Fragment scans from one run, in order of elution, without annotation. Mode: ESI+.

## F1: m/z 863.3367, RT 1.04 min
peak(163.0592, 999);
peak(550.2719, 526);
peak(204.0847, 399);
peak(347.1927, 280);
peak(366.1410, 183);
peak(528.1972, 163);
peak(325.1089, 136);
peak(690.2401, 113);
peak(551.2506, 109);
peak(455.2131, 95);
peak(753.3432, 88);
peak(532.2571, 80);
peak(126.0569, 73);
peak(164.0668, 71);
peak(487.1575, 70);
peak(326.1234, 67);
peak(458.7063, 66);
peak(186.0678, 65);
peak(529.1849, 62);
peak(348.1961, 60);
peak(432.2143, 59);
peak(539.2416, 59);
peak(539.7154, 59);
peak(471.1946, 56);
peak(307.1901, 55);
peak(413.2107, 55);
peak(505.0987, 55);
peak(164.0473, 54);
peak(205.0872, 50);
peak(384.1167, 50);
peak(492.1375, 50);
peak(187.0793, 49);
peak(676.3132, 48);
peak(116.0717, 47);
peak(237.1195, 47);
peak(277.0851, 47)

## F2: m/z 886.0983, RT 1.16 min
peak(265.0787, 999);
peak(644.0097, 319);
peak(204.0865, 152);
peak(266.0783, 97);
peak(149.0324, 74);
peak(721.2612, 65);
peak(265.0293, 60);
peak(528.1948, 58);
peak(282.1085, 57);
peak(487.2935, 57);
peak(163.0580, 52);
peak(269.1019, 52);
peak(765.6685, 51);
peak(352.1351, 50);
peak(483.1584, 49);
peak(720.7836, 48);
peak(126.0586, 47);
peak(267.0396, 47);
peak(343.1650, 47);
peak(285.1452, 47)

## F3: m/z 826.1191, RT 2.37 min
peak(622.0290, 999);
peak(188.0704, 640);
peak(205.0960, 344);
peak(623.0401, 161);
peak(204.0872, 125);
peak(138.0563, 47);
peak(189.0724, 45);
peak(206.1005, 43);
peak(168.0677, 43);
peak(245.1189, 40);
peak(292.1048, 39);
peak(281.1114, 33);
peak(366.1245, 33);
peak(224.0996, 29);
peak(109.1229, 28);
peak(186.0782, 28);
peak(235.1034, 27);
peak(157.0398, 27);
peak(139.0578, 26);
peak(196.0679, 25);
peak(197.0473, 24);
peak(397.1409, 24);
peak(226.0703, 23);
peak(344.1685, 23);
peak(529.2045, 23);
peak(624.0443, 22);
peak(177.0844, 22);
peak(265.0977, 21);
peak(660.2297, 21);
peak(146.0736, 21);
peak(384.1061, 21);
peak(442.1949, 21)

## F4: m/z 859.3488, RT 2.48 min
peak(204.0866, 999);
peak(163.0602, 560);
peak(366.1369, 432);
peak(704.3467, 392);
peak(705.3527, 237);
peak(173.0913, 179);
peak(186.0779, 145);
peak(274.0893, 138);
peak(528.1967, 121);
peak(325.1128, 120);
peak(454.2168, 114);
peak(138.0541, 106);
peak(168.0671, 96);
peak(205.0898, 93);
peak(367.1425, 93);
peak(274.1379, 84);
peak(454.7272, 80);
peak(145.0494, 77);
peak(535.2445, 77);
peak(691.2514, 77);
peak(532.2593, 74);
peak(852.2990, 72);
peak(501.2706, 51);
peak(534.2488, 49);
peak(535.7571, 43);
peak(163.0331, 40);
peak(616.2700, 40);
peak(690.2363, 40);
peak(326.1237, 37);
peak(706.3387, 35);
peak(292.0971, 35);
peak(735.3106, 33);
peak(704.2527, 31);
peak(530.2092, 30);
peak(534.1951, 29);
peak(502.2666, 28)

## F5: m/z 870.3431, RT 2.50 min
peak(204.0865, 999);
peak(163.0596, 833);
peak(173.0931, 477);
peak(366.1408, 404);
peak(704.3431, 392);
peak(726.3282, 314);
peak(168.0638, 261);
peak(528.1959, 183);
peak(274.1403, 176);
peak(347.0975, 165);
peak(325.1110, 156);
peak(690.2478, 125);
peak(145.0423, 119);
peak(127.0386, 118);
peak(138.0556, 109);
peak(705.3359, 106);
peak(164.0638, 101);
peak(205.0841, 90);
peak(367.1408, 84);
peak(789.2959, 73);
peak(174.0932, 72);
peak(727.3271, 70);
peak(529.1641, 68);
peak(186.0717, 63);
peak(431.2156, 62);
peak(529.1959, 62);
peak(187.0751, 61);
peak(275.1427, 60);
peak(852.3144, 58);
peak(708.2822, 57);
peak(465.2271, 56);
peak(363.1826, 56);
peak(535.2527, 55);
peak(671.1928, 55);
peak(169.0613, 54);
peak(454.2089, 54)

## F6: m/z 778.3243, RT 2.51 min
peak(204.0867, 999);
peak(163.0629, 369);
peak(366.1432, 358);
peak(705.3685, 295);
peak(704.3624, 285);
peak(173.0890, 267);
peak(127.0376, 237);
peak(325.1135, 183);
peak(145.0479, 152);
peak(168.0644, 136);
peak(186.0731, 112);
peak(84.0794, 101);
peak(367.1491, 95);
peak(582.2604, 81);
peak(330.1816, 77);
peak(138.0558, 76);
peak(569.2051, 74);
peak(454.2107, 73);
peak(536.7249, 71);
peak(274.1421, 66);
peak(706.3448, 65);
peak(217.1176, 64);
peak(478.2177, 64);
peak(197.1318, 61);
peak(460.1899, 61);
peak(532.2480, 61);
peak(290.0662, 60);
peak(380.1455, 60);
peak(388.2275, 58);
peak(658.2268, 55);
peak(763.2546, 55);
peak(475.1701, 53);
peak(726.2933, 53)

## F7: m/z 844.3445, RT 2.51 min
peak(204.0856, 999);
peak(704.3485, 589);
peak(163.0608, 408);
peak(366.1376, 331);
peak(173.0923, 256);
peak(145.0498, 207);
peak(705.3463, 203);
peak(168.0652, 188);
peak(205.0896, 128);
peak(528.1812, 122);
peak(295.1053, 106);
peak(532.2688, 102);
peak(325.1079, 101);
peak(274.1414, 84);
peak(535.2419, 81);
peak(296.0965, 74);
peak(706.3492, 72);
peak(186.0756, 70);
peak(502.2639, 67);
peak(138.0556, 67);
peak(454.2195, 67);
peak(85.0298, 66);
peak(329.1831, 63);
peak(275.1470, 63);
peak(501.2709, 63);
peak(126.0543, 59);
peak(169.0723, 57);
peak(241.0717, 57);
peak(164.0638, 54);
peak(147.0754, 50);
peak(206.0735, 48);
peak(174.0899, 45);
peak(707.3535, 45);
peak(822.2830, 43);
peak(501.1512, 41);
peak(116.0748, 40)

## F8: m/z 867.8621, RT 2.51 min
peak(163.0592, 999);
peak(204.0868, 964);
peak(366.1394, 591);
peak(704.3445, 579);
peak(173.0897, 451);
peak(325.1118, 315);
peak(726.3206, 270);
peak(528.1982, 244);
peak(205.0968, 190);
peak(168.0669, 182);
peak(705.3518, 167);
peak(367.1415, 143);
peak(145.0446, 134);
peak(509.1445, 114);
peak(352.1480, 104);
peak(126.0568, 98);
peak(274.1444, 95);
peak(532.2568, 94);
peak(727.3347, 86);
peak(501.2705, 84);
peak(138.0541, 83);
peak(275.1365, 83);
peak(186.0747, 74);
peak(690.2581, 74);
peak(204.0496, 73);
peak(326.1184, 72);
peak(528.1522, 71);
peak(347.0911, 68);
peak(348.0956, 66);
peak(587.2584, 60);
peak(511.1721, 58);
peak(368.1167, 58);
peak(672.2054, 56);
peak(706.3381, 56);
peak(708.8069, 56);
peak(229.0727, 54)

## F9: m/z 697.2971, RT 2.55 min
peak(204.0866, 999);
peak(173.0939, 397);
peak(163.0596, 326);
peak(168.0677, 300);
peak(316.0811, 274);
peak(366.1424, 219);
peak(186.0771, 205);
peak(532.2678, 204);
peak(126.0536, 195);
peak(274.1459, 165);
peak(138.0579, 144);
peak(501.2666, 144);
peak(208.0620, 107);
peak(431.2124, 107);
peak(324.1404, 101);
peak(205.0955, 98);
peak(298.0736, 98);
peak(198.1382, 97);
peak(367.1437, 94);
peak(534.2462, 89);
peak(270.0752, 88);
peak(190.0461, 87);
peak(329.1884, 85);
peak(127.0400, 81);
peak(345.1249, 77);
peak(85.0330, 74);
peak(535.2540, 74);
peak(275.1461, 69);
peak(622.0087, 61);
peak(228.1237, 60);
peak(496.2357, 59);
peak(325.1475, 57);
peak(454.7159, 57);
peak(537.2825, 57);
peak(168.0438, 56);
peak(496.1532, 56)

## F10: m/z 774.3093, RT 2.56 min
peak(204.0854, 999);
peak(173.0919, 561);
peak(704.3447, 494);
peak(163.0598, 303);
peak(366.1404, 210);
peak(168.0663, 194);
peak(532.2584, 190);
peak(186.0753, 167);
peak(501.2648, 167);
peak(145.0489, 130);
peak(705.3454, 109);
peak(274.1383, 100);
peak(528.1930, 90);
peak(431.2126, 86);
peak(454.2214, 76);
peak(726.3242, 72);
peak(735.3566, 70);
peak(138.0541, 67);
peak(367.1436, 64);
peak(127.0381, 52);
peak(347.0938, 49);
peak(205.0941, 46);
peak(126.0528, 45);
peak(318.1401, 41);
peak(325.1041, 38);
peak(535.2473, 37);
peak(174.0952, 35);
peak(222.0959, 35);
peak(169.0647, 34);
peak(690.2751, 33);
peak(241.0765, 32);
peak(407.1989, 31);
peak(454.1268, 30);
peak(295.1022, 28);
peak(329.1815, 27);
peak(368.1441, 27)

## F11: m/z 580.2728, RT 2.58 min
peak(213.1223, 999);
peak(240.0984, 212);
peak(214.1290, 194);
peak(368.1572, 123);
peak(222.0835, 109);
peak(241.0983, 103);
peak(167.0781, 77);
peak(101.0701, 75);
peak(116.0723, 59);
peak(242.1209, 59);
peak(210.0909, 56);
peak(230.0654, 54);
peak(242.0753, 50);
peak(400.1429, 49);
peak(257.1302, 47);
peak(306.1066, 46);
peak(509.2368, 44);
peak(184.0939, 44);
peak(208.0538, 43);
peak(228.0856, 39);
peak(269.1660, 38);
peak(131.0827, 38);
peak(175.1256, 38);
peak(144.0649, 37);
peak(420.1971, 37);
peak(127.0901, 35);
peak(182.0801, 35);
peak(212.0953, 34);
peak(126.0639, 34);
peak(474.1744, 34);
peak(201.1230, 33);
peak(181.0985, 32);
peak(208.1073, 32);
peak(219.1442, 32);
peak(268.1093, 31);
peak(341.1944, 31)

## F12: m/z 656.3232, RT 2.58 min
peak(187.1444, 999);
peak(215.1389, 575);
peak(216.1379, 107);
peak(332.2195, 91);
peak(188.1467, 86);
peak(145.0486, 81);
peak(229.1516, 67);
peak(85.0291, 44);
peak(213.1209, 37);
peak(494.2654, 36);
peak(333.2187, 36);
peak(435.1895, 36);
peak(173.0875, 32);
peak(313.1821, 32);
peak(324.1358, 31);
peak(231.1671, 30);
peak(86.0993, 28);
peak(325.1459, 26);
peak(197.1337, 25);
peak(190.0616, 24);
peak(478.1552, 24);
peak(415.2247, 24);
peak(85.0838, 23);
peak(179.0596, 23);
peak(216.1062, 23);
peak(232.1727, 23);
peak(276.1317, 23);
peak(151.0499, 22);
peak(211.0891, 22);
peak(137.0343, 22);
peak(333.1924, 22);
peak(349.0746, 22);
peak(201.1140, 21);
peak(106.0744, 21);
peak(127.0381, 21);
peak(352.1023, 21)

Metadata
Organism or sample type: Mus musculus
Acquired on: maXis
Treatment: gavage of Glycocholic acid
Extract: methanol-water (7:3)
Method: C18 reverse phase, ESI positive, maXis Impact HD
Material: feces
Health: healthy
Background: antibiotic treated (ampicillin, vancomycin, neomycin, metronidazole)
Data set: Antibiotic Mice All Tissue
